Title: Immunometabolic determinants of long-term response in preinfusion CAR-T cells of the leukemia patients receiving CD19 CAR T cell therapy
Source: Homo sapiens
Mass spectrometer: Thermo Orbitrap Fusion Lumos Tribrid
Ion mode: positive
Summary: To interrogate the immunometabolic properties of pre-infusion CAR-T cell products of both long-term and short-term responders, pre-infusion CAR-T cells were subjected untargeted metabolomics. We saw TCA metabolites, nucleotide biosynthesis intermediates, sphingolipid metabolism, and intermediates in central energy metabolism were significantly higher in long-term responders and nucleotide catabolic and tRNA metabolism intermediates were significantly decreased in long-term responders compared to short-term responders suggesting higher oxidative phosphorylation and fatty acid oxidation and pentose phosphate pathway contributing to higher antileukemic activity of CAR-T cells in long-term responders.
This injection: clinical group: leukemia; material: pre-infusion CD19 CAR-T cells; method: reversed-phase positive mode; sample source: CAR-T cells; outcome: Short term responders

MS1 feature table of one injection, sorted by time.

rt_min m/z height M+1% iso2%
0.92 812.8322 1.1e7 14 -
0.92 854.8125 1.0e7 19 -
0.92 378.9004 9.7e6 - -
0.92 582.8629 8.6e6 - -
0.92 642.8634 8.5e6 - -
0.92 650.8505 8.3e6 14 -
0.92 514.8753 8.0e6 - -
0.92 922.7996 7.7e6 23 -
0.92 669.3719 6.7e6 43 -
0.92 839.3401 6.3e6 - -
0.92 771.3530 6.1e6 - -
0.92 703.3655 5.6e6 - -
0.92 1050.7870 5.5e6 - -
0.92 990.7866 5.4e6 - -
0.92 907.3274 5.1e6 - -
0.92 1058.7741 4.4e6 - -
0.92 601.3848 3.1e6 - -
0.92 745.3466 3.0e6 69 -
0.92 684.8442 2.9e6 - -
0.92 881.3211 2.8e6 - -
0.92 779.3398 2.8e6 - -
0.92 820.8191 2.8e6 - -
0.92 1126.7613 2.7e6 27 -
0.92 983.3016 2.1e6 - -
0.92 1116.1115 2.1e6 - -
0.92 174.9380 2.1e6 - -
0.92 1017.2957 1.9e6 - -
0.92 643.3651 1.8e6 - -
0.92 956.7932 1.7e6 - -
0.92 244.9236 1.6e6 - -
0.92 532.8951 1.6e6 - -
0.93 730.8115 2.3e7 - -
0.93 594.8368 2.3e7 - -
0.93 662.8242 2.3e7 - -
0.93 656.8385 4.6e6 - -
0.93 178.2851 4.1e6 - -
0.93 310.9130 3.5e6 - -
0.93 867.8188 1.8e6 - -
0.93 969.7984 1.7e6 - -
0.94 692.8349 2.3e7 - -
0.94 322.8869 2.0e7 - -
0.94 760.8221 1.9e7 - -
0.94 624.8474 1.9e7 - -
0.94 526.8493 1.7e7 - -
0.94 436.8798 1.6e7 - -
0.94 300.9050 1.5e7 - -
0.94 232.9175 1.4e7 - -
0.94 828.8094 1.4e7 - -
0.94 254.8994 1.2e7 - -
0.94 504.8674 1.2e7 - -
0.94 458.8619 9.9e6 - -
0.94 896.7965 9.7e6 - -
0.94 390.8744 7.5e6 - -
0.94 368.8924 6.2e6 - -
0.94 964.7836 4.8e6 - -
0.94 186.9120 3.5e6 - -
0.94 374.8583 2.7e6 - -
0.95 164.9299 4.5e7 - -
0.95 420.8851 3.0e7 - -
0.95 488.8726 2.2e7 - -
0.95 393.0834 2.0e7 30 17
0.95 352.8976 2.0e7 - -
0.95 218.9197 2.0e7 - -
0.95 556.8599 1.8e7 - -
0.95 248.8916 1.7e6 - -
0.96 261.0880 7.4e7 9 5
0.96 216.9227 6.0e7 - -
0.96 283.0699 5.5e7 8 4
0.96 219.0828 1.1e7 - -
0.96 299.0440 9.7e6 - -
0.96 175.1190 7.1e6 - -
0.96 277.0619 6.2e6 - -
0.96 180.9041 5.5e6 - -
0.96 244.8707 4.9e6 - -
0.96 302.8294 4.6e6 - -
0.96 467.1020 1.9e6 - -
0.96 484.7883 1.9e6 - -
0.96 486.7860 1.8e6 - -
0.97 239.1061 3.3e7 7 5
0.97 206.8939 1.0e7 - -
0.97 203.0525 9.1e6 - -
0.97 208.8909 6.2e6 - -
0.97 341.0286 4.5e6 - -
0.97 266.8495 4.1e6 - -
0.97 206.0552 3.3e6 - -
0.97 304.8264 3.2e6 - -
0.97 398.9871 3.1e6 - -
0.97 403.0287 2.8e6 - -
0.97 400.9841 2.1e6 - -
0.97 422.7882 2.0e6 - -
0.97 343.0254 1.9e6 - -
0.97 364.8295 1.8e6 - -
0.97 460.9875 1.7e6 - -
0.97 238.8626 1.6e6 - -
0.98 142.9481 1.6e7 - -
0.98 256.8208 1.3e7 - -
0.98 254.8238 1.1e7 - -
0.98 222.8887 8.6e6 - -
0.98 280.8473 7.9e6 - -
0.98 430.6966 7.7e6 - -
0.98 372.7380 7.3e6 - -
0.98 258.8179 6.9e6 - -
0.98 398.7616 6.6e6 - -
0.98 432.6937 6.3e6 - -
0.98 456.7203 6.2e6 - -
0.98 314.7796 5.6e6 - -
0.98 340.8029 5.5e6 - -
0.98 338.8058 5.4e6 - -
0.98 374.7350 5.4e6 - -
0.98 514.6788 5.1e6 - -
0.98 396.7644 5.0e6 - -
0.98 282.8443 5.0e6 - -
0.98 516.6758 4.2e6 - -
0.98 574.6345 4.2e6 - -
0.98 458.7173 4.2e6 - -
0.98 572.6375 4.2e6 - -
0.98 198.8622 4.0e6 - -
0.98 454.7232 3.9e6 - -
0.98 370.7410 3.8e6 - -
0.98 196.8651 3.5e6 - -
0.98 316.7766 3.5e6 - -
0.98 312.7825 3.5e6 - -
0.98 400.7586 3.2e6 - -
0.98 224.8858 2.8e6 - -
0.98 512.6818 2.7e6 - -
0.98 169.9857 2.2e6 - -
0.98 414.7357 1.8e6 - -
0.98 460.7142 1.7e6 - -
0.98 354.7799 1.7e6 - -
0.98 296.8214 1.6e6 - -
0.98 342.8000 1.6e6 - -
0.98 656.6194 1.6e6 - -
0.98 298.8185 1.6e6 - -
0.98 136.0617 5.3e6 - -
0.98 184.0734 5.1e6 - -
0.98 342.8475 3.7e6 - -
0.98 400.8060 1.8e6 - -
0.99 284.8888 3.2e6 - -
0.99 320.8656 2.0e6 - -
0.99 123.0552 1.7e6 - -
1.00 104.1070 1.2e7 5 -
1.00 262.9069 6.7e6 - -
1.00 404.8476 2.2e6 - -
1.01 382.8656 4.3e6 - -
1.01 502.8247 1.9e6 - -
1.02 205.0682 1.9e7 7 1
1.02 643.0000 5.4e6 12 4
1.02 762.9586 2.4e6 12 -
1.02 461.0410 2.1e6 14 32
1.03 403.0823 2.0e7 14 3
1.03 523.0412 8.7e6 15 4
1.03 258.1101 7.0e6 10 -
1.03 148.0605 6.0e6 5 -
1.03 297.1592 3.8e6 - -
1.03 130.0498 2.5e6 18 -
1.03 131.1178 2.0e6 - -
1.03 124.0523 1.9e6 - -
1.03 419.0563 1.8e6 18 -
1.04 381.1004 1.8e8 14 3
1.04 501.0594 9.2e6 15 5
1.04 397.0742 8.3e6 16 8
1.04 761.1932 4.9e6 26 8
1.04 179.0551 4.9e6 8 2
1.04 739.2115 4.7e6 29 8
1.04 783.1752 3.3e6 27 8
1.04 133.0494 3.2e6 - -
1.04 506.1715 3.1e6 16 -
1.04 417.1717 2.8e6 16 -
1.04 162.1124 2.8e6 9 -
1.04 903.1333 1.8e6 28 -
1.04 165.0757 1.8e6 - -
1.04 115.0389 1.8e6 - -
1.04 125.0233 1.7e6 - -
1.04 183.0864 1.6e6 - -
1.05 118.0862 1.0e7 5 -
1.05 359.1186 6.8e6 14 -
1.05 376.1452 6.0e6 14 -
1.05 104.1070 5.8e6 - -
1.06 123.0552 2.2e6 - -
1.07 131.0814 1.9e6 - -
1.08 363.0900 1.6e6 13 -
1.11 132.0767 2.9e6 - -
1.13 131.1178 2.0e6 - -
1.15 116.0706 1.9e7 5 -
1.16 427.0951 2.4e6 15 27
1.19 123.0553 2.1e6 - -
1.20 134.0270 6.9e6 5 4
1.20 131.1178 2.4e6 - -
1.22 324.0593 1.4e7 9 2
1.22 346.0412 4.6e6 9 -
1.22 485.0644 2.8e6 - -
1.22 112.0504 2.5e6 - -
1.23 365.1056 2.0e8 14 3
1.23 360.1505 2.3e7 13 3
1.23 381.0794 8.4e6 14 6
1.23 707.2217 5.8e6 29 8
1.23 127.0390 4.8e6 2 -
1.23 325.1131 3.9e6 15 -
1.23 666.1757 2.9e6 33 11
1.23 343.1237 2.4e6 13 -
